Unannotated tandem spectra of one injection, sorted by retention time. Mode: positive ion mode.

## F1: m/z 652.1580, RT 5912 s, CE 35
191.0158 (20), 235.0392 (24), 271.0590 (16), 272.1846 (19), 278.9574 (15), 279.9515 (8), 308.9901 (7), 310.0967 (8), 323.0585 (7), 410.9933 (14), 412.0906 (12), 453.0861 (80), 454.1115 (100), 455.1535 (13), 519.1822 (9), 520.1516 (16), 614.9995 (7), 615.8392 (27)

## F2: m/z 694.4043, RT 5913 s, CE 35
221.0764 (4), 234.9343 (23), 264.9673 (6), 279.0604 (12), 309.1116 (8), 322.9580 (12), 367.1064 (6), 455.0011 (9), 497.0502 (100), 658.8585 (9)

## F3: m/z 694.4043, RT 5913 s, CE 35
234.9145 (18), 264.9490 (6), 278.9509 (11), 309.0237 (9), 322.9155 (14), 366.9388 (6), 454.9484 (11), 497.1129 (100), 498.0692 (22), 658.3757 (5), 659.0717 (10)

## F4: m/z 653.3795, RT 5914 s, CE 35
190.9559 (27), 234.9240 (16), 237.0547 (15), 271.1776 (61), 272.0828 (33), 273.0796 (23), 279.0950 (17), 311.2364 (16), 312.1531 (14), 383.3615 (15), 453.2325 (70), 454.1711 (100), 455.0692 (81), 456.1097 (50), 519.2153 (16), 521.1416 (56), 617.0855 (18), 617.9850 (22)

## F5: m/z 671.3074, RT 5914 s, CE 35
283.2129 (20), 365.1599 (25), 389.2672 (19), 426.4667 (14), 439.0029 (22), 447.4128 (15), 483.2281 (17), 498.6076 (16), 529.8483 (14), 583.5092 (53), 587.2694 (16), 597.2543 (16), 608.2972 (19), 613.3248 (49), 614.6890 (28), 636.2700 (23), 653.4139 (26), 654.9038 (100)

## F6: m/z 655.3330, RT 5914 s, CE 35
193.0058 (45), 307.2431 (36), 384.3729 (53), 385.2849 (46), 412.7321 (56), 454.0724 (56), 455.0847 (92), 456.2454 (56), 457.3924 (51), 567.2703 (40), 580.3699 (42), 595.2676 (53), 597.4053 (100), 611.4451 (61), 619.6730 (50), 636.4497 (69), 637.2869 (98), 637.9774 (58)

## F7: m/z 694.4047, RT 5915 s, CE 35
234.9131 (21), 236.0071 (5), 264.9553 (5), 278.9168 (9), 309.0198 (9), 322.9388 (15), 366.9712 (5), 455.0565 (9), 497.0617 (100), 498.1663 (27), 658.7988 (8)

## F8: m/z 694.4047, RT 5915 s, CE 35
221.0921 (10), 234.9798 (29), 236.1159 (11), 265.1671 (16), 278.9808 (15), 322.9269 (18), 323.9869 (15), 325.0253 (11), 410.3884 (12), 454.8723 (15), 456.8450 (12), 496.5408 (14), 497.1531 (83), 498.2084 (100), 499.1705 (61), 659.7338 (14), 660.7646 (19), 677.8575 (10)

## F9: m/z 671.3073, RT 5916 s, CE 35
253.2591 (28), 271.2974 (23), 287.2715 (18), 351.6599 (29), 367.1416 (28), 405.2263 (16), 413.3312 (26), 443.3678 (30), 457.3814 (24), 475.0812 (15), 488.1806 (17), 499.1090 (29), 597.6342 (25), 613.4867 (32), 616.5152 (16), 653.5406 (100), 654.5073 (50), 655.1437 (17)

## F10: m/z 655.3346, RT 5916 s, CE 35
193.0939 (36), 237.0069 (24), 267.0584 (19), 413.8956 (20), 454.0784 (38), 455.0053 (64), 456.4190 (21), 467.1122 (31), 494.4504 (22), 523.0605 (22), 595.2302 (90), 597.4916 (24), 611.5497 (20), 619.0436 (43), 620.0410 (25), 636.9565 (100), 637.6743 (23), 638.5703 (25)

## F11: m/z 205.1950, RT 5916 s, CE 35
80.9692 (5), 95.0058 (21), 106.9481 (8), 109.1027 (26), 121.0452 (19), 123.0639 (11), 135.0502 (35), 149.0077 (100), 163.0298 (13)

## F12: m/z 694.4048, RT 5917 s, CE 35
234.9680 (45), 236.0805 (16), 237.1151 (20), 267.1631 (12), 280.9875 (15), 309.1329 (14), 311.0244 (17), 322.9645 (12), 324.8785 (27), 395.3567 (16), 455.2876 (13), 496.6002 (33), 497.2094 (89), 498.2028 (89), 499.1859 (100), 660.3995 (26), 678.4347 (29), 679.1724 (14)

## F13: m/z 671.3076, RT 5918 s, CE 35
293.1363 (42), 329.0684 (12), 335.2621 (12), 359.1897 (14), 385.2400 (22), 403.4324 (21), 463.1680 (10), 492.3483 (11), 553.4982 (12), 558.9405 (11), 587.1226 (55), 612.6898 (16), 613.6147 (20), 614.4020 (13), 615.4568 (24), 629.2479 (60), 655.0932 (100), 656.1349 (9)

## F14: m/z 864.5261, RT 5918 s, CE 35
378.8580 (9), 414.1937 (5), 483.5803 (5), 501.5345 (33), 519.0322 (28), 606.3697 (6), 611.5512 (11), 632.7539 (6), 664.4538 (6), 665.1539 (19), 682.9717 (100), 732.4182 (8), 743.2735 (5), 790.4142 (7), 818.7244 (8), 829.1800 (36), 846.9821 (86), 847.6546 (15)

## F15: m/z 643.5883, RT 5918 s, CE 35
267.1799 (16), 341.0616 (26), 383.1860 (34), 413.4222 (16), 427.4742 (21), 455.3037 (18), 489.2749 (37), 495.2060 (17), 511.7828 (19), 555.5120 (58), 560.1633 (25), 569.4962 (22), 583.3960 (57), 587.2829 (21), 599.2885 (18), 601.3322 (25), 625.4485 (100), 626.6707 (23)

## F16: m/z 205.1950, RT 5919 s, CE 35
81.0113 (5), 94.9643 (18), 107.0771 (6), 109.0336 (26), 121.0826 (22), 123.0644 (13), 135.0345 (29), 149.0007 (100), 163.1452 (14)

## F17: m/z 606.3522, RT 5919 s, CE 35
191.0073 (20), 234.9436 (6), 264.9863 (10), 279.0084 (9), 309.0338 (10), 322.9856 (6), 352.9567 (5), 366.9859 (10), 408.9939 (100), 570.1059 (7), 570.9783 (18), 588.5057 (5)

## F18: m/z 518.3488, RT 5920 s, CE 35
169.1484 (7), 196.1619 (7), 233.0991 (11), 263.0381 (11), 267.7139 (13), 268.3290 (61), 271.1735 (22), 296.3597 (100), 297.1353 (10), 320.8333 (7), 324.7065 (8), 333.0740 (8), 377.4447 (7), 423.1753 (11), 429.1453 (9), 433.1553 (8), 458.5062 (13), 500.3401 (18)

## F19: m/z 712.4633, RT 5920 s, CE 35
415.1341 (8), 507.2673 (5), 515.4839 (53), 525.1964 (5), 533.5861 (6), 541.6564 (5), 556.5333 (4), 599.6405 (29), 600.5931 (100), 621.6235 (4), 631.1108 (4), 647.3087 (7), 659.4612 (6), 680.3187 (40), 681.3515 (5), 693.7316 (10), 694.4341 (22), 703.3771 (6)

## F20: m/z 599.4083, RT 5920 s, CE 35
263.1838 (22), 271.1176 (10), 319.3110 (9), 355.2306 (13), 377.2704 (19), 383.2956 (12), 391.3755 (9), 415.2595 (11), 457.5112 (11), 467.2050 (13), 481.4142 (14), 515.3846 (29), 525.3868 (15), 539.2491 (9), 541.3600 (14), 544.0311 (10), 563.3929 (25), 581.4828 (100)

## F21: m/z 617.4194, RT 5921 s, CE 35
305.0703 (7), 311.1196 (6), 327.1489 (7), 341.1411 (8), 369.2759 (6), 377.1016 (8), 397.3243 (8), 411.3751 (9), 437.3072 (10), 512.9937 (9), 519.1971 (8), 525.3080 (9), 543.1425 (15), 559.2570 (10), 563.7172 (6), 581.3995 (10), 582.1562 (6), 599.4818 (100)

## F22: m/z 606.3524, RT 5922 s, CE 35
190.9798 (20), 234.9836 (9), 265.0143 (8), 278.8238 (13), 308.9945 (11), 352.7681 (5), 367.0901 (10), 408.9955 (100), 570.9277 (25)

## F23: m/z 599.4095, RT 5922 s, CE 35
221.0742 (30), 247.2094 (20), 263.3019 (28), 319.3152 (27), 377.3247 (60), 391.3732 (24), 409.2332 (32), 431.4968 (46), 507.3489 (21), 515.3637 (45), 525.3695 (37), 539.2543 (45), 541.4815 (57), 557.5012 (27), 563.4714 (53), 571.6830 (28), 581.0639 (75), 581.6780 (100)

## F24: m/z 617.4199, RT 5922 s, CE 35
225.1963 (13), 273.1995 (16), 335.2592 (15), 352.2895 (11), 393.1238 (9), 395.3747 (13), 407.2133 (12), 412.3663 (10), 427.3511 (11), 457.3918 (15), 459.3191 (15), 512.0172 (11), 555.5212 (20), 557.4846 (24), 559.5490 (13), 581.3354 (13), 599.3470 (100), 600.0075 (20)

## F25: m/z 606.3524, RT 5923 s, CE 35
190.9384 (19), 192.0524 (7), 235.0003 (9), 264.9593 (8), 266.0097 (8), 271.1515 (6), 278.7973 (12), 279.9006 (6), 310.0846 (13), 367.0117 (6), 368.0499 (6), 409.0476 (64), 410.0774 (100), 570.7518 (7), 571.7645 (31)

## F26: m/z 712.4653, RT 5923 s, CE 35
514.9916 (13), 515.5952 (33), 532.9308 (13), 534.3414 (6), 545.2501 (8), 581.7788 (5), 582.5344 (6), 599.4601 (33), 600.4765 (100), 601.1307 (7), 624.4519 (6), 640.4396 (5), 667.9536 (6), 677.1816 (10), 680.2596 (30), 681.1329 (5), 694.4742 (41), 695.3937 (14)

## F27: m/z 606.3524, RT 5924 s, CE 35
190.9324 (26), 192.0591 (11), 235.0468 (8), 236.1200 (4), 264.9868 (12), 266.0387 (9), 279.2206 (6), 279.9500 (6), 309.0679 (7), 310.0872 (12), 366.9485 (11), 368.1486 (10), 409.0571 (77), 410.1170 (100), 570.5244 (8), 571.7816 (34), 589.3558 (7)

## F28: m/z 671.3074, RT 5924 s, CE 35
269.3234 (10), 293.0609 (46), 385.0777 (11), 403.2038 (21), 409.7393 (14), 427.3514 (10), 523.3880 (20), 541.1149 (13), 587.0800 (41), 588.7308 (9), 599.3798 (10), 613.7245 (18), 629.2028 (36), 637.4749 (13), 641.2116 (15), 654.3305 (10), 655.4117 (100), 664.5912 (11)

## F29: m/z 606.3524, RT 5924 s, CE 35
191.0834 (40), 234.8951 (12), 267.0881 (17), 278.9768 (12), 280.8424 (11), 310.0632 (10), 311.1162 (20), 322.8855 (7), 355.0920 (8), 366.9729 (10), 368.9601 (12), 408.9999 (100), 410.1385 (68), 411.1389 (88), 571.8727 (12), 572.7562 (55), 590.0737 (10), 590.9769 (10)

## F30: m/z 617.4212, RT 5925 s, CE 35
175.0186 (21), 321.2226 (25), 349.2243 (28), 355.0325 (19), 381.2380 (19), 514.4363 (22), 525.0717 (16), 526.3260 (16), 537.3508 (16), 544.4426 (17), 555.1992 (16), 558.3856 (46), 560.4634 (32), 575.8765 (18), 582.4673 (56), 583.7557 (37), 600.0391 (77), 600.7278 (100)

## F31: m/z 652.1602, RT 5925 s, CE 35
191.0330 (15), 192.0649 (7), 234.9674 (20), 236.0810 (9), 271.0504 (20), 272.1434 (21), 279.0165 (9), 309.0577 (6), 310.1277 (8), 322.9236 (8), 410.9287 (11), 412.0884 (11), 453.0680 (66), 454.0525 (100), 455.1315 (7), 519.2764 (7), 520.2183 (16), 615.8325 (24)

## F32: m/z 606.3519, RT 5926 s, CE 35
191.0654 (31), 191.9986 (12), 193.0871 (10), 234.9551 (16), 266.9783 (25), 278.9673 (13), 280.9326 (9), 311.1577 (15), 322.9854 (9), 354.6695 (9), 366.8535 (19), 368.1124 (11), 408.4830 (10), 409.1025 (100), 410.0941 (53), 411.0082 (88), 571.9848 (17), 572.8449 (47)

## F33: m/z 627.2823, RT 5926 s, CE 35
373.2258 (49), 374.1436 (45), 375.4535 (34), 390.9588 (18), 435.0490 (20), 455.3421 (23), 457.2034 (19), 467.1559 (22), 493.4728 (18), 495.4917 (19), 550.3289 (17), 553.2540 (38), 567.2831 (90), 583.2305 (19), 591.1726 (23), 593.8027 (19), 608.8598 (100), 609.6180 (56)

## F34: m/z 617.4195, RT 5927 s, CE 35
212.9719 (68), 273.1421 (44), 278.9052 (48), 306.9487 (91), 311.1164 (74), 389.3773 (65), 391.0277 (77), 409.4682 (56), 419.4877 (76), 428.2036 (46), 432.3817 (46), 544.3322 (50), 564.6224 (77), 565.4173 (44), 582.0327 (59), 583.0388 (51), 600.4590 (100), 601.2256 (51)

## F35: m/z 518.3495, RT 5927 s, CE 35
227.2831 (19), 266.9340 (45), 271.2319 (40), 295.8619 (35), 320.2278 (18), 368.9901 (48), 381.3874 (27), 385.3614 (24), 433.2116 (50), 435.3869 (21), 442.4457 (18), 444.3949 (25), 472.2626 (34), 483.1071 (37), 487.1896 (36), 500.4932 (100), 501.7744 (23), 502.6811 (18)

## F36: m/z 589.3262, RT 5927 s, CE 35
283.1913 (10), 347.3027 (12), 363.4165 (13), 375.3139 (10), 379.0150 (13), 397.3024 (12), 399.0148 (19), 401.4637 (11), 459.2931 (16), 501.5253 (24), 504.8373 (10), 517.4999 (10), 520.9007 (12), 529.5576 (29), 531.4697 (41), 545.4953 (15), 571.1422 (100), 572.2733 (16)

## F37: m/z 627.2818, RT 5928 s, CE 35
239.0840 (15), 323.1391 (15), 339.1596 (14), 351.0424 (18), 372.9629 (24), 373.8051 (14), 375.4008 (20), 381.2000 (15), 393.1307 (15), 395.3304 (25), 495.2708 (17), 521.3044 (15), 533.5154 (25), 552.4711 (13), 567.2266 (73), 569.3893 (26), 591.2269 (28), 609.1819 (100)

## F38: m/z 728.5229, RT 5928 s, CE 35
295.0016 (11), 421.2617 (10), 441.4996 (9), 457.4990 (10), 461.4487 (11), 546.7243 (9), 599.4926 (100), 634.9493 (10), 649.8408 (11), 655.1470 (17), 668.0097 (11), 682.1855 (8), 693.5360 (14), 696.2866 (68), 697.1742 (11), 709.9586 (30), 710.9048 (55), 711.5670 (57)

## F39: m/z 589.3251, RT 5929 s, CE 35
237.2872 (13), 305.2462 (10), 311.0609 (15), 369.0626 (11), 379.1826 (11), 397.3410 (15), 427.2374 (13), 459.2640 (14), 491.1880 (14), 501.9637 (23), 503.5872 (14), 515.2643 (21), 527.7469 (15), 529.0172 (24), 530.5817 (34), 531.5211 (33), 553.4296 (18), 571.4125 (100)

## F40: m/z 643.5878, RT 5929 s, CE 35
315.1894 (55), 327.2844 (52), 333.2131 (36), 349.0585 (41), 367.2540 (47), 369.0060 (35), 497.1954 (36), 555.0323 (39), 569.2358 (36), 583.4591 (63), 584.9207 (35), 589.4609 (37), 601.2617 (52), 611.3347 (84), 616.2148 (44), 625.3126 (100), 625.9368 (66), 626.6047 (48)

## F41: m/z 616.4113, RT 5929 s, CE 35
221.0838 (8), 243.1052 (12), 263.1775 (10), 279.3073 (10), 311.2446 (9), 332.3165 (7), 418.3131 (7), 444.3143 (10), 446.3920 (8), 484.4553 (10), 514.7877 (7), 518.5347 (8), 558.4960 (9), 580.7229 (18), 597.8777 (23), 598.4919 (100), 599.3561 (7), 600.4645 (7)

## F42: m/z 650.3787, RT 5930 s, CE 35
191.0909 (15), 234.9524 (17), 264.9633 (7), 278.9954 (12), 308.9917 (11), 322.8861 (7), 410.9655 (13), 453.0624 (100), 614.8849 (19)

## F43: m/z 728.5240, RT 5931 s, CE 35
252.9496 (8), 306.9696 (8), 317.0784 (15), 335.2939 (11), 375.6801 (8), 401.4243 (16), 496.0769 (9), 503.2213 (14), 531.0311 (14), 599.4876 (100), 618.3539 (13), 639.5622 (9), 683.7776 (35), 692.2936 (11), 696.3278 (49), 709.8643 (25), 710.5457 (35), 711.2361 (96)

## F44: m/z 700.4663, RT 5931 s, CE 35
251.1090 (5), 267.2169 (4), 338.2939 (5), 356.0935 (5), 399.2042 (5), 428.7565 (4), 445.1317 (8), 485.4100 (9), 503.4605 (100), 629.4949 (5), 641.6347 (9), 646.8335 (12), 647.4538 (73), 655.4736 (5), 664.3381 (12), 665.2564 (19), 682.5511 (12), 683.3911 (4)

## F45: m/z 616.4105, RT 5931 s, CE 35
184.9751 (7), 235.1344 (9), 275.9869 (7), 309.2645 (7), 325.3386 (14), 329.2728 (8), 343.2064 (10), 358.3905 (10), 398.3051 (8), 404.9355 (9), 412.3083 (9), 430.2584 (7), 530.2178 (8), 537.4518 (8), 557.3237 (14), 558.6639 (8), 580.4999 (20), 598.4155 (100)

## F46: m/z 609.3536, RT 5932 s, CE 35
190.9247 (19), 193.0465 (13), 235.0874 (12), 236.1390 (14), 310.2468 (41), 311.1623 (17), 367.1957 (12), 369.1738 (14), 409.0967 (60), 410.0720 (100), 411.2176 (59), 412.2645 (35), 535.4064 (13), 549.2706 (23), 551.3495 (14), 572.7737 (13), 574.0150 (58), 591.4686 (22)

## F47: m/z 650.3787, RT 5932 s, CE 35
191.0280 (15), 221.0258 (4), 235.1069 (15), 264.9994 (8), 278.9483 (10), 309.0114 (8), 322.9786 (6), 367.1047 (5), 411.0305 (14), 453.0569 (100), 614.7556 (17)

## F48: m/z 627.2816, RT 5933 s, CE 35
191.1039 (16), 284.3317 (20), 311.3550 (18), 322.2752 (13), 339.3347 (14), 371.0618 (30), 374.3230 (17), 375.4063 (25), 384.4614 (25), 392.0796 (19), 415.2206 (20), 440.1559 (18), 568.4424 (13), 591.5966 (18), 592.2643 (42), 609.2883 (17), 610.2875 (100), 611.3687 (21)

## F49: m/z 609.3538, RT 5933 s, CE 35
191.1000 (22), 191.9700 (11), 192.8973 (17), 268.0388 (18), 310.1977 (40), 310.9501 (11), 311.9487 (17), 368.9690 (12), 409.1425 (68), 410.1736 (100), 411.0990 (53), 412.1838 (70), 549.5641 (16), 563.4957 (23), 573.0997 (19), 573.7784 (67), 590.9370 (16), 591.6808 (21)

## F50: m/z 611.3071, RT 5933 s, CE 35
255.3189 (14), 283.2394 (47), 307.0473 (11), 314.2371 (14), 317.3143 (16), 349.2709 (13), 365.3035 (28), 411.3091 (20), 444.6948 (12), 463.1398 (12), 477.3260 (15), 497.3165 (17), 523.4570 (32), 537.2863 (18), 551.4942 (100), 553.3283 (19), 565.5536 (19), 593.1807 (63)

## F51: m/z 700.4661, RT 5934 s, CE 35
269.1903 (4), 444.9450 (7), 478.2577 (4), 502.7902 (4), 503.4143 (100), 521.1580 (5), 647.3386 (50), 665.3602 (9), 682.7737 (12)

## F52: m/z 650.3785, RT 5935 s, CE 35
190.9832 (7), 234.9698 (7), 271.0711 (100), 278.8355 (6), 410.9758 (5), 433.0379 (5), 453.1284 (35), 454.0693 (25), 519.0594 (64), 565.0905 (6), 615.0525 (4), 615.8904 (4)

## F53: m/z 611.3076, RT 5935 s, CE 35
283.2368 (50), 284.0925 (23), 293.2552 (17), 311.8436 (18), 349.1831 (38), 409.8661 (37), 411.1373 (36), 429.1038 (24), 520.8802 (23), 521.5899 (17), 523.4672 (42), 537.3517 (54), 551.4290 (100), 567.4222 (50), 568.3501 (18), 579.5918 (23), 593.4005 (55), 595.0470 (31)

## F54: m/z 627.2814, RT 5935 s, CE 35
228.0515 (26), 347.0755 (26), 369.1395 (15), 373.1041 (23), 374.3365 (60), 375.3203 (63), 455.5084 (16), 487.0778 (18), 539.2144 (17), 543.3014 (14), 551.0286 (21), 563.6416 (13), 568.4849 (19), 584.4102 (26), 592.3497 (15), 598.4825 (19), 610.2817 (100), 611.2181 (53)

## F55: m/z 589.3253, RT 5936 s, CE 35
249.3099 (29), 305.1770 (28), 309.8514 (18), 364.6791 (24), 369.3339 (21), 442.2279 (25), 455.3930 (20), 486.6631 (27), 487.4914 (40), 501.4421 (32), 530.0698 (36), 530.9954 (55), 543.4876 (38), 553.9959 (28), 555.0472 (43), 571.4798 (76), 572.4129 (100), 573.1730 (68)

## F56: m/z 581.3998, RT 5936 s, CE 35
259.3219 (8), 261.1678 (10), 273.3246 (10), 282.2570 (33), 299.0145 (14), 311.2448 (12), 395.2419 (12), 409.4705 (10), 412.7728 (9), 413.4797 (13), 423.1555 (11), 475.4280 (8), 505.3921 (11), 521.4907 (9), 523.4080 (25), 539.4966 (17), 562.5208 (14), 563.5114 (100)

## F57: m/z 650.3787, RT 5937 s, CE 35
190.9714 (7), 234.9539 (8), 271.0924 (100), 278.9695 (5), 433.1196 (4), 453.0565 (32), 454.1711 (19), 519.1140 (67), 565.1220 (5), 615.1324 (6)

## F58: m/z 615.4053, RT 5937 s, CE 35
221.1312 (6), 247.2305 (7), 311.1915 (6), 337.3143 (5), 347.3091 (6), 363.2458 (5), 377.3193 (7), 385.3767 (5), 395.1756 (9), 429.3235 (11), 447.2804 (6), 467.6598 (5), 483.0371 (5), 539.4125 (8), 555.4073 (15), 557.4271 (31), 579.4559 (6), 597.4802 (100)

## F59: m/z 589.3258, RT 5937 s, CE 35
233.2152 (19), 365.0491 (23), 383.3590 (20), 400.1669 (17), 501.6861 (17), 502.5151 (24), 513.5187 (18), 523.2763 (21), 529.3727 (21), 530.2719 (17), 531.4488 (86), 540.8575 (16), 546.4579 (18), 547.3730 (27), 555.0867 (44), 571.8099 (40), 572.5782 (100), 573.3149 (28)

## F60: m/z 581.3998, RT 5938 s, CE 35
221.1915 (9), 261.2888 (8), 287.1955 (10), 311.2025 (8), 365.1790 (8), 383.1376 (8), 395.4703 (9), 413.3616 (18), 417.1877 (9), 439.5007 (9), 481.4504 (15), 493.3961 (8), 505.4337 (10), 521.4456 (13), 523.3909 (18), 539.5623 (12), 545.6181 (12), 563.3400 (100)

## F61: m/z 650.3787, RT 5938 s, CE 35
190.9156 (4), 235.0709 (6), 267.0417 (4), 271.0511 (86), 272.1619 (93), 278.8442 (4), 281.0088 (5), 413.0509 (4), 433.1041 (7), 452.9826 (26), 454.1177 (16), 455.1182 (20), 519.0721 (20), 520.0833 (100), 566.0789 (10), 616.4469 (9), 633.8252 (6)

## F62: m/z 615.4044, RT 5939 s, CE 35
251.1636 (6), 252.8926 (4), 261.1737 (5), 297.2258 (5), 299.1794 (8), 375.3157 (4), 377.3287 (7), 415.3765 (4), 429.2997 (16), 431.3671 (5), 445.5031 (5), 447.3633 (5), 455.4500 (6), 541.2564 (4), 555.3994 (7), 557.3563 (35), 579.5581 (6), 597.3866 (100)

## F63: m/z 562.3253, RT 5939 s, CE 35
235.0683 (7), 264.9743 (12), 309.0234 (10), 353.0078 (4), 365.0657 (100), 526.7416 (33), 544.5532 (6)

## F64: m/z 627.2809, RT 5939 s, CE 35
287.0094 (30), 367.3729 (21), 375.8578 (40), 391.0096 (24), 393.2846 (20), 395.3575 (36), 396.9482 (27), 405.7537 (23), 457.4496 (19), 498.9175 (26), 527.5187 (21), 555.3792 (31), 569.0740 (74), 569.8161 (21), 571.4861 (43), 610.4023 (34), 611.3683 (100), 614.2986 (22)

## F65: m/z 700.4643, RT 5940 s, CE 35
371.1201 (7), 436.6568 (4), 467.0911 (4), 479.5118 (5), 503.3292 (29), 504.4480 (100), 511.3739 (4), 529.3345 (5), 630.3503 (7), 640.8309 (9), 643.3471 (4), 648.4535 (57), 665.4600 (16), 666.3674 (15), 683.2579 (13), 683.8722 (6)

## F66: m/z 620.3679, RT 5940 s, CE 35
189.1367 (5), 191.0195 (61), 219.0743 (5), 221.1607 (23), 235.0368 (23), 265.1136 (12), 278.9539 (21), 308.9742 (10), 322.9493 (6), 349.1006 (4), 367.0380 (20), 409.0056 (100), 570.8444 (7), 583.0505 (4), 602.6261 (7)

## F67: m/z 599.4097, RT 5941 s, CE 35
309.2919 (14), 319.9317 (13), 365.3063 (23), 366.1791 (12), 372.8687 (12), 377.3503 (50), 378.3087 (20), 417.3251 (11), 432.3436 (23), 444.4428 (16), 460.4429 (12), 464.6654 (11), 494.2676 (13), 542.3865 (33), 558.4915 (18), 564.4522 (31), 582.5220 (100), 583.5687 (13)

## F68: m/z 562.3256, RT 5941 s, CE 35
191.0152 (4), 235.0109 (8), 264.9896 (13), 309.0739 (11), 352.8618 (4), 365.0754 (100), 526.7554 (33)

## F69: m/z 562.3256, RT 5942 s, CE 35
191.0610 (5), 234.8853 (5), 264.9782 (9), 308.9528 (8), 310.0510 (6), 352.9213 (4), 365.0472 (100), 366.1132 (42), 526.8857 (27), 527.8171 (23), 544.3697 (5), 545.3865 (5)

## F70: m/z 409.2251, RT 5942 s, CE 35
147.0426 (52), 151.0305 (13), 191.0217 (69), 195.1977 (9), 201.1559 (13), 209.1008 (9), 221.0102 (17), 231.2286 (11), 265.2722 (8), 287.2282 (14), 296.2522 (9), 321.2204 (15), 322.9657 (8), 329.3730 (8), 331.3693 (8), 349.3297 (32), 351.2693 (35), 391.4074 (100)

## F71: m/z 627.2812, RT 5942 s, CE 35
255.2815 (22), 355.3982 (19), 376.2222 (19), 417.3810 (16), 421.1995 (12), 423.1465 (16), 429.2269 (12), 473.3254 (12), 481.2657 (13), 483.4029 (23), 529.4865 (12), 541.4792 (15), 571.5790 (22), 579.5086 (16), 594.9249 (12), 599.4868 (15), 610.5837 (63), 611.4366 (100)

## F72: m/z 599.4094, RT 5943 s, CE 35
221.2109 (10), 278.1953 (12), 306.2278 (9), 363.3909 (9), 366.2178 (9), 378.3531 (17), 379.3874 (11), 403.4238 (8), 414.4406 (8), 432.2819 (10), 460.3592 (7), 508.5113 (11), 524.5982 (10), 542.6473 (39), 557.5663 (10), 558.5602 (13), 564.4830 (28), 582.4417 (100)

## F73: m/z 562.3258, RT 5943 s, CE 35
234.9659 (6), 264.9929 (9), 309.0230 (9), 310.1237 (5), 352.8829 (5), 365.0817 (100), 366.0897 (27), 526.0593 (7), 526.8057 (33), 527.7851 (13)

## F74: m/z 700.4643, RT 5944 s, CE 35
356.1038 (5), 412.7614 (6), 503.5828 (31), 504.3589 (100), 641.4896 (5), 647.8528 (22), 648.5079 (38), 657.3234 (4), 666.0039 (17), 682.9673 (7)

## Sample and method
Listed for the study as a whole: Petroselinum crispum, blank sample
Mass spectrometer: LTQ-FT (Thermo Fisher Scientific)
Sample: cultivar: Paramount; tissue: shoot; treatment: greenhouse grown, 15N labeled; organism: Petroselinum crispum
Data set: LC-MS analysis of parsley
